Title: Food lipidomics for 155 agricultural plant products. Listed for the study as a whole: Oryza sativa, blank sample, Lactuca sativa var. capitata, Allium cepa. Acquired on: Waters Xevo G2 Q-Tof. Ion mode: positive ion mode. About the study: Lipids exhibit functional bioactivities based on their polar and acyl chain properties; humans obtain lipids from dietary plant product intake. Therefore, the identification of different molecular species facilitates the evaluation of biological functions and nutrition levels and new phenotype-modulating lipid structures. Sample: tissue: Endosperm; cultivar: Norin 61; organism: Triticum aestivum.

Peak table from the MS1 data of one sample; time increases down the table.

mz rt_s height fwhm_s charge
255.165 77 1.2e3 3 -
274.166 77 1.1e3 6 -
269.175 77 6.9e2 2 -
209.086 77 6.2e2 3 -
171.102 77 1.2e3 9 -
221.153 77 9.7e2 2 -
257.174 77 7.2e2 2 -
119.089 77 1.3e3 3 -
185.118 77 1.1e3 7 -
272.151 77 7.3e2 3 -
391.278 77 6.5e2 4 -
225.113 78 1.1e3 5 -
239.124 78 9.4e2 2 -
311.294 78 9.0e2 4 -
262.164 78 8.9e2 7 -
199.166 78 8.4e2 3 -
269.144 78 8.4e2 4 -
193.140 78 8.0e2 3 -
290.164 78 9.6e2 2 -
211.099 78 9.1e2 2 -
301.147 78 8.4e2 5 -
231.132 78 7.0e2 3 -
170.092 78 6.0e2 2 -
243.120 78 8.6e2 3 -
213.153 78 7.9e2 7 -
157.094 78 7.0e2 4 -
169.122 78 6.5e2 2 -
280.264 79 9.7e2 3 -
244.153 79 9.1e2 4 -
267.124 79 7.8e2 5 -
251.128 79 7.6e2 6 -
225.151 79 6.7e2 6 -
199.098 79 6.4e2 3 -
209.120 79 1.0e3 6 -
241.147 79 9.1e2 6 -
150.033 79 7.4e2 3 -
318.190 79 6.4e2 3 -
251.188 80 1.1e3 7 -
151.099 80 1.1e3 4 -
153.092 80 9.4e2 3 -
257.137 80 7.5e2 7 -
149.935 80 1.6e3 3 -
213.112 80 9.9e2 3 -
239.130 80 9.5e2 3 -
271.156 80 1.1e3 5 -
253.143 80 1.1e3 8 -
115.078 80 1.1e3 29 -
227.202 80 9.4e2 8 -
253.216 80 6.9e2 7 -
239.162 80 6.2e2 2 -
101.061 81 7.1e2 12 -
480.308 81 6.9e2 2 -
271.191 81 6.6e2 3 -
231.158 81 5.8e2 4 -
269.175 81 6.9e2 7 -
193.126 81 6.5e2 6 -
526.428 81 6.4e2 2 -
391.276 81 6.0e2 2 -
259.196 81 1.3e3 3 -
139.054 81 9.4e2 4 -
241.143 81 8.8e2 6 -
304.177 81 6.7e2 7 -
218.138 81 5.8e2 4 -
195.141 82 1.3e3 6 -
694.407 82 9.4e2 6 -
183.140 82 6.2e2 10 -
260.151 82 1.3e3 6 -
253.181 82 1.0e3 8 -
255.198 82 1.0e3 8 -
167.109 83 1.4e3 4 -
184.106 83 1.0e3 3 -
185.119 83 9.6e2 3 -
255.235 83 9.0e2 5 -
223.096 83 8.2e2 10 -
272.186 83 6.8e2 3 -
215.133 83 6.5e2 3 -
115.076 83 7.8e2 3 -
187.095 83 6.4e2 4 -
228.199 84 1.5e3 14 -
239.126 84 7.6e2 3 -
297.243 85 7.6e2 7 -
129.101 85 1.2e3 4 -
185.085 85 8.1e2 6 -
187.102 85 7.2e2 7 -
246.170 86 1.0e3 22 -
195.099 86 8.8e2 4 -
185.123 86 8.8e2 2 -
211.093 86 7.6e2 3 -
267.192 86 6.3e2 4 -
237.110 86 6.9e2 1 -
187.133 86 6.2e2 5 -
225.113 86 1.0e3 6 -
207.160 86 8.7e2 3 -
193.147 86 7.6e2 2 -
237.185 86 7.1e2 5 -
245.139 86 6.6e2 8 -
171.104 86 1.1e3 18 -
185.118 86 1.1e3 4 -
129.104 86 8.4e2 3 -
283.155 86 6.1e2 2 -
